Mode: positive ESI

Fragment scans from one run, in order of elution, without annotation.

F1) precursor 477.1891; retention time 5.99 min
Mass;Relative (%)
93.0674;19
133.0830;23
204.9652;14
361.3130;15
383.0982;15
395.1331;23
411.1318;25
413.1375;26
431.1569;40
432.1623;15
436.1550;22
449.1711;44
450.1666;29
454.1718;100
455.1763;41
456.1693;22
472.1867;68
475.3418;21

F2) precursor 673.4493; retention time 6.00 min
Mass;Relative (%)
131.0805;3
145.0849;3
151.1084;3
168.1124;3
207.1177;3
249.0399;4
307.2651;7
319.1435;3
377.2211;3
469.3144;3
653.3947;3
669.4268;5
670.4106;19
670.8986;4
671.3278;4
671.4242;14
671.9098;3
673.4489;100

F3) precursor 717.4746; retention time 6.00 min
Mass;Relative (%)
90.0622;3
109.0656;3
139.1191;3
147.1143;3
215.1306;6
253.1753;3
275.2005;4
307.2646;4
450.9557;3
525.3055;5
659.4127;4
713.4430;4
713.4819;4
713.9056;3
714.4360;9
714.9263;5
715.4100;16
717.4748;100

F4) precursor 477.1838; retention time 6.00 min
Mass;Relative (%)
293.0738;9
395.1379;12
411.1338;27
413.1424;26
414.1267;9
431.1485;30
432.1463;10
436.1664;10
449.1654;21
450.1745;11
451.1664;21
454.1736;100
456.1712;14
456.2071;13
472.1794;34
473.1950;12
475.2678;16
475.2997;10

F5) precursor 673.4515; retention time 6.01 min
Mass;Relative (%)
149.1382;2
173.1260;2
307.2645;5
308.2616;3
407.2980;3
449.2963;3
467.3224;3
468.3213;3
485.2883;2
485.3293;5
486.3260;2
617.4146;2
641.4485;2
670.4301;9
670.9070;4
670.9414;3
671.4101;10
673.4482;100

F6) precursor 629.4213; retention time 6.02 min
Mass;Relative (%)
81.0673;2
97.0998;2
133.0879;2
177.1156;2
307.2588;6
309.2687;3
331.1724;2
335.2227;2
573.3977;2
612.3836;2
617.3619;2
622.3531;2
626.3879;6
626.4489;2
626.8824;5
627.2964;2
627.3892;11
629.4249;100

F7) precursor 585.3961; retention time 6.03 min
Mass;Relative (%)
89.0596;2
99.0781;1
109.1039;2
123.0795;1
125.0575;3
133.0854;2
177.1057;2
199.1342;3
307.2641;4
308.2694;1
309.2828;1
359.1619;1
582.3591;5
583.3075;1
583.3803;7
583.4268;2
583.8519;2
585.3967;100

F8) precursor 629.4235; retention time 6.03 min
Mass;Relative (%)
89.0581;2
133.0845;5
221.1400;3
265.1678;4
273.1812;2
307.2648;6
317.2104;3
331.1702;2
389.2196;2
407.3263;2
413.2697;3
557.6972;2
612.3505;2
626.3892;11
626.8766;4
627.3578;6
627.4044;11
629.4212;100

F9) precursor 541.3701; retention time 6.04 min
Mass;Relative (%)
89.0574;2
105.0675;1
149.0978;1
265.1612;1
295.1308;1
307.2643;4
309.2816;1
427.2471;1
456.7274;1
485.3460;1
521.3001;1
523.2895;1
538.3395;5
538.8259;1
539.3095;5
539.3508;12
539.8063;1
541.3698;100

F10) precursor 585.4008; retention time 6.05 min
Mass;Relative (%)
83.0472;3
121.0994;2
125.0647;2
129.0815;2
133.0849;2
177.1138;2
187.1344;2
188.0653;2
206.0505;2
307.2633;8
335.1671;2
582.3622;7
582.4249;2
582.8362;2
583.2909;2
583.3801;11
583.8455;3
585.3972;100

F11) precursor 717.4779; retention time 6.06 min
Mass;Relative (%)
87.0372;2
133.0852;5
221.1195;3
245.1348;2
281.0620;2
307.2614;9
319.1977;2
405.1841;2
525.2847;2
679.4167;3
713.4717;2
714.4108;3
714.4620;3
714.5294;2
715.4305;11
715.5034;4
715.8816;2
717.4750;100

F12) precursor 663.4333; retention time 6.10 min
Mass;Relative (%)
89.0590;2
133.0842;5
163.1104;3
177.1187;2
205.1212;4
223.1321;6
247.2100;2
291.2290;2
457.3298;3
475.3420;4
645.4536;2
647.3994;2
660.3774;5
660.4196;5
661.3953;28
661.4526;6
661.8961;13
663.4290;100

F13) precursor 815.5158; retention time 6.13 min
Mass;Relative (%)
133.0838;2
215.1251;2
295.2289;2
337.2150;2
418.2580;2
475.2357;2
659.3632;2
684.1697;2
811.4815;4
811.5538;5
811.9888;2
812.4012;2
812.5018;3
813.0125;3
813.4168;3
813.5035;4
813.5535;3
815.5139;100

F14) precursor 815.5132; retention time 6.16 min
Mass;Relative (%)
171.0613;1
199.0916;1
248.2051;1
262.0995;1
271.1575;1
326.2765;1
391.1947;1
527.2515;1
551.3044;2
729.4067;4
730.4102;2
743.4194;1
811.5640;1
812.4847;1
812.5540;1
813.4774;1
813.5326;2
815.5134;100

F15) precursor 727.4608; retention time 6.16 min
Mass;Relative (%)
125.0914;1
184.0722;1
187.1172;1
199.0949;2
271.1533;1
287.1462;3
301.1789;1
307.2695;1
369.1655;1
375.1982;2
419.2248;1
641.3510;2
694.9276;1
724.4473;2
724.9363;1
725.4435;3
725.9329;2
727.4604;100

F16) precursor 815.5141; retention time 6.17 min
Mass;Relative (%)
89.0634;1
133.0861;1
199.0929;1
215.0851;1
271.1481;1
331.1702;1
436.2182;1
551.3008;1
729.4101;3
730.4145;1
731.4182;1
811.5608;3
811.9744;1
812.4853;1
812.5513;2
813.5032;1
813.9785;1
815.5127;100

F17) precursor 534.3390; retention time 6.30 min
Mass;Relative (%)
80.0522;2
81.0691;2
89.0593;4
133.0855;9
146.0970;2
155.0996;3
166.0931;4
177.1132;9
188.1025;3
221.1383;2
495.2344;2
513.3095;2
523.3452;3
531.3297;11
531.3870;90
531.8350;10
532.3871;27
534.3389;100

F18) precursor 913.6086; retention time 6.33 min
Mass;Relative (%)
133.0866;1
177.1086;1
602.2510;1
877.8183;1
909.5787;1
909.6585;2
910.6066;1
911.5306;1
911.6558;1
913.6066;100

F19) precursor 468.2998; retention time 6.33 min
Mass;Relative (%)
85.0999;3
89.0586;20
124.0826;3
131.0696;2
133.0856;9
155.0975;6
166.0912;2
177.1108;10
199.1284;2
233.0640;3
283.1728;8
333.1841;2
373.2122;3
465.2979;15
465.3803;3
465.7903;19
466.2969;8
468.2989;100

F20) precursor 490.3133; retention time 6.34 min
Mass;Relative (%)
85.1002;2
89.0618;4
107.0805;2
109.1020;2
133.0866;7
155.0945;2
177.1109;5
188.0983;2
210.1179;5
232.1305;2
323.2544;3
406.2492;3
487.3069;18
487.3612;100
487.8078;11
488.3623;52
490.3113;73

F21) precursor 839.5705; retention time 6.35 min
Mass;Relative (%)
89.0590;1
133.0851;1
177.1120;1
215.1296;1
328.2921;1
411.2078;1
651.5340;1
797.4938;1
835.6125;2
836.5504;1
836.6060;1
837.5563;3
839.5703;100

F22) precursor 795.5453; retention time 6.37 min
Mass;Relative (%)
89.0585;1
791.5892;2
792.5894;1
793.4678;1
793.5193;2
795.5443;100

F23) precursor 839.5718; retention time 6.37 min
Mass;Relative (%)
83.0505;1
133.0846;1
177.0943;1
327.2894;1
835.6165;2
836.6158;1
837.4734;1
837.5537;3
839.5709;100

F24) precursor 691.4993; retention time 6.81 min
Mass;Relative (%)
111.1204;1
133.0852;1
184.0732;1
227.1281;1
249.0421;1
270.3143;2
271.3238;1
347.1618;1
387.2183;1
389.2283;1
542.3039;1
673.3984;1
687.4363;2
687.9415;13
688.4401;8
688.9373;2
689.4752;3
691.4973;100

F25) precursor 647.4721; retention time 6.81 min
Mass;Relative (%)
89.0575;2
99.1165;1
133.0845;3
184.0751;1
193.0868;1
221.1407;1
270.3111;1
293.0602;1
303.0690;1
361.2107;1
423.2672;1
643.4285;1
643.9164;16
644.4189;10
644.5124;1
644.9211;5
645.4262;3
647.4704;100

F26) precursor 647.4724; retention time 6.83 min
Mass;Relative (%)
89.0580;4
133.0858;2
177.1106;1
270.3167;1
283.2571;1
321.2480;1
355.2152;1
621.4038;1
622.3853;1
643.4133;2
643.9154;22
643.9775;1
644.4188;16
644.9149;4
645.4192;4
645.4598;3
645.9098;1
647.4695;100

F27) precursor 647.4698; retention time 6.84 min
Mass;Relative (%)
89.0605;2
133.0862;3
177.1157;1
205.0173;1
271.3154;1
283.2644;1
284.2643;1
413.2785;1
617.3718;1
629.3902;1
640.9058;1
643.9173;13
644.2524;1
644.4141;11
644.9164;4
645.4167;3
645.4612;3
647.4701;100

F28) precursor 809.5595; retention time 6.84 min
Mass;Relative (%)
355.2773;1
805.5256;1
805.6104;1
805.9983;1
806.5257;1
806.5914;1
807.4604;1
807.5439;1
809.5597;100

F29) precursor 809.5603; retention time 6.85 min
Mass;Relative (%)
89.0589;1
805.5270;1
805.6063;2
806.6091;1
807.4836;1
809.5598;100

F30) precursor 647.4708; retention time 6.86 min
Mass;Relative (%)
89.0594;1
133.0840;2
147.1167;1
160.0439;1
204.0693;1
283.2636;2
351.2054;1
397.2477;1
513.2004;1
542.9940;1
631.4576;1
643.4240;1
643.9162;13
644.4171;10
644.9213;3
645.3947;2
645.4541;4
647.4702;100
